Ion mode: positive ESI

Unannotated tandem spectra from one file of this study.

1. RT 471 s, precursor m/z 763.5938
760.585 [1000]  761.588 [477]  763.594 [25]

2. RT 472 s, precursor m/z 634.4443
202.078 [1000]  203.081 [140]  110.020 [22]

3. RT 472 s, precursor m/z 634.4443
184.074 [1000]  634.444 [634]

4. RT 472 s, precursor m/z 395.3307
395.331 [1000]  69.070 [522]

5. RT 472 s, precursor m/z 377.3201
377.320 [1000]

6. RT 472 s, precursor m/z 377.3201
377.320 [1000]  157.101 [107]  69.070 [101]

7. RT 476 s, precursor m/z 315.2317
315.232 [1000]  69.070 [580]

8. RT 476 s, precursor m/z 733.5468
184.074 [1000]  733.549 [981]  185.077 [314]  548.475 [266]  186.078 [218]  86.096 [108]

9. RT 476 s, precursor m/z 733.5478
184.073 [1000]  733.548 [927]  185.077 [266]  186.078 [182]  86.096 [94]  125.000 [43]

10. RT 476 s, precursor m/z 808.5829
808.583 [1000]  749.509 [608]

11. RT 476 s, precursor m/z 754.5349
754.535 [1000]

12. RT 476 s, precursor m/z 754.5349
754.535 [1000]  695.462 [194]  146.982 [148]

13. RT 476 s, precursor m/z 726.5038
726.504 [1000]

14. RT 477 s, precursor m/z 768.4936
768.493 [1000]

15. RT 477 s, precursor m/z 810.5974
810.597 [1000]

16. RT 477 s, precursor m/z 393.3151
393.315 [1000]  392.316 [346]

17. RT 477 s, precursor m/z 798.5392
798.540 [1000]  739.467 [296]

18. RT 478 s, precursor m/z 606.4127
606.413 [1000]

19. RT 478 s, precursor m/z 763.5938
760.585 [1000]  202.078 [628]  761.588 [481]  203.081 [88]  411.326 [79]  746.569 [44]  758.569 [37]  110.020 [27]  763.594 [27]  412.329 [23]

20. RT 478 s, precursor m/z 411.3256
411.326 [1000]

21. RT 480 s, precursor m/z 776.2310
730.538 [1000]  202.078 [799]  760.584 [530]  731.541 [454]  761.588 [260]  690.506 [148]  732.544 [117]  203.081 [109]  704.522 [95]  762.591 [69]  691.510 [63]  752.519 [46]  705.525 [43]  733.547 [23]

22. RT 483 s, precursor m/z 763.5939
578.522 [1000]  763.597 [808]  184.073 [696]  185.077 [245]  186.078 [163]  577.519 [116]  86.096 [66]  579.526 [44]

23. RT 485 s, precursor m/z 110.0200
110.020 [1000]  81.045 [395]  88.076 [97]  101.071 [87]  86.952 [45]

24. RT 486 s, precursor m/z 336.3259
69.070 [1000]  319.300 [917]  336.326 [908]

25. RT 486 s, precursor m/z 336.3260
336.326 [1000]  319.299 [436]

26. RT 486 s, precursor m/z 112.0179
112.018 [1000]  100.510 [653]  89.002 [405]

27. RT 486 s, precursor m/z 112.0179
112.018 [1000]  100.510 [709]  89.002 [431]

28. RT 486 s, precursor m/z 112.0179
112.018 [1000]  100.510 [939]  89.002 [503]

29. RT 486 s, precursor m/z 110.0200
110.020 [1000]  87.004 [877]  77.999 [306]  42.034 [107]  99.013 [76]  90.008 [60]  68.993 [42]  96.009 [38]  98.014 [38]

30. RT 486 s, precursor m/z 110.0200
110.020 [1000]  87.004 [783]  77.999 [301]  42.034 [105]  99.013 [67]  90.008 [56]  68.993 [38]  98.014 [33]

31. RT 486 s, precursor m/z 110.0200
110.020 [1000]  87.004 [743]  77.999 [285]  42.034 [97]  99.014 [68]  90.008 [60]  68.993 [52]  98.014 [29]

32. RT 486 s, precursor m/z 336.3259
336.326 [1000]  319.300 [453]

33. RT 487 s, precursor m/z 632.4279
632.428 [1000]

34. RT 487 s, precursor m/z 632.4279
491.409 [1000]  632.428 [192]  492.412 [58]

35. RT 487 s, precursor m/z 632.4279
491.409 [1000]  632.428 [255]

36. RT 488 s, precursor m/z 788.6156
788.616 [1000]

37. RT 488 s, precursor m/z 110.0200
110.020 [1000]  87.004 [770]  77.999 [321]  42.034 [107]  99.013 [70]  90.008 [57]  68.993 [46]  98.014 [34]  96.009 [27]

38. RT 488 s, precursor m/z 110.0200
110.020 [1000]  87.004 [759]  77.999 [294]  42.034 [101]  99.013 [65]  90.008 [60]  98.014 [39]  68.993 [37]  96.009 [29]

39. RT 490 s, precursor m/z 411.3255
411.327 [1000]  69.070 [606]

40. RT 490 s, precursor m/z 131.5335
111.020 [1000]  86.096 [290]  88.004 [235]  112.018 [181]

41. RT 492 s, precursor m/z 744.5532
744.553 [1000]

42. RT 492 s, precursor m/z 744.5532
184.073 [1000]  744.553 [726]

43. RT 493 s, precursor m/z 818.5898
818.590 [1000]

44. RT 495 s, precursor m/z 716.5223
716.522 [1000]

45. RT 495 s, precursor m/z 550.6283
550.628 [1000]

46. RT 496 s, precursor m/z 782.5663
782.566 [1000]

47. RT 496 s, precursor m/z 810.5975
810.597 [1000]  751.524 [565]  627.532 [305]  86.096 [297]  146.982 [269]

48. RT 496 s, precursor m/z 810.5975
810.597 [1000]  751.524 [536]  86.096 [284]  627.532 [272]  146.982 [254]

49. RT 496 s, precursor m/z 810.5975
810.597 [1000]  751.524 [548]  86.096 [293]  627.531 [286]  146.982 [258]

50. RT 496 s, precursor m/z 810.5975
810.597 [1000]  751.524 [563]

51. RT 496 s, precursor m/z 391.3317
391.332 [1000]

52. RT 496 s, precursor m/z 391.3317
391.332 [1000]  373.322 [92]

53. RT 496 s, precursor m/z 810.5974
752.519 [1000]  753.523 [460]  810.597 [377]  754.526 [130]  755.529 [23]

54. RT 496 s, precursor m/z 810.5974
810.598 [1000]  751.525 [188]  146.982 [131]  627.532 [85]  86.096 [55]

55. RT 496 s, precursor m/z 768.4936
768.493 [1000]

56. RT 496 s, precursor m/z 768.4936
768.495 [1000]  709.420 [314]  162.956 [102]

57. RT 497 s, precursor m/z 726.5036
726.503 [1000]

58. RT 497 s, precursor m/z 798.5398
798.540 [1000]  739.467 [293]

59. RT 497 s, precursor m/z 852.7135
852.713 [1000]  94.747 [49]

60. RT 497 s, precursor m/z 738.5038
738.504 [1000]  164.008 [178]

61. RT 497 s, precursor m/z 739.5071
738.504 [1000]  739.507 [397]

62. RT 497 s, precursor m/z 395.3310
395.330 [1000]  69.070 [470]

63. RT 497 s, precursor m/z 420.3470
420.347 [1000]

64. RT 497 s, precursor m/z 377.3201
377.320 [1000]

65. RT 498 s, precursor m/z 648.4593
184.073 [1000]  648.458 [584]

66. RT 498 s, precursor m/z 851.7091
851.709 [1000]  94.635 [51]

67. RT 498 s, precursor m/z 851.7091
851.709 [1000]  94.635 [51]

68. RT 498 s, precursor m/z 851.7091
851.709 [1000]  94.635 [51]

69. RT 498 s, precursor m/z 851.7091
851.709 [1000]  94.635 [51]

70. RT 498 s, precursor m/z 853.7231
853.723 [1000]  94.859 [48]

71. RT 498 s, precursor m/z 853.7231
853.723 [1000]  94.859 [48]

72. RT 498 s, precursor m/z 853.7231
853.723 [1000]  94.859 [48]

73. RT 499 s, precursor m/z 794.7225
794.723 [1000]

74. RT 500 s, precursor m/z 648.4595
648.460 [1000]

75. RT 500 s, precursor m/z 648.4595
184.073 [1000]  648.459 [619]

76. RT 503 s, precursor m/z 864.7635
864.764 [1000]

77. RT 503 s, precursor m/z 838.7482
838.748 [1000]

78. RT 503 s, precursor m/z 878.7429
878.742 [1000]

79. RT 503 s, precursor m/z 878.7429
547.472 [1000]  95.085 [115]

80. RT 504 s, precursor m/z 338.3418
338.342 [1000]

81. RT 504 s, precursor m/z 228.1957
228.196 [1000]

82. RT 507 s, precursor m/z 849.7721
848.768 [1000]  849.772 [524]

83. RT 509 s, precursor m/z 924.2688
924.269 [1000]

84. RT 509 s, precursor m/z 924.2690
355.070 [1000]  371.101 [911]  429.089 [644]  445.120 [454]  924.270 [384]  299.062 [367]  285.010 [350]  359.029 [320]  223.064 [186]  889.234 [159]  225.043 [159]  281.051 [152]

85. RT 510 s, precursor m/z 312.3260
312.326 [1000]

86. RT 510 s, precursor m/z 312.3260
312.326 [1000]

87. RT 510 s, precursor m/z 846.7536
846.754 [1000]

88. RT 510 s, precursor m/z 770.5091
711.436 [1000]  770.507 [951]

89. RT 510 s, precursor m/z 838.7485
838.748 [1000]

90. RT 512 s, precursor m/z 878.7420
878.743 [1000]

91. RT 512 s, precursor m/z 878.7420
547.472 [1000]  95.085 [149]  93.070 [95]  121.101 [93]
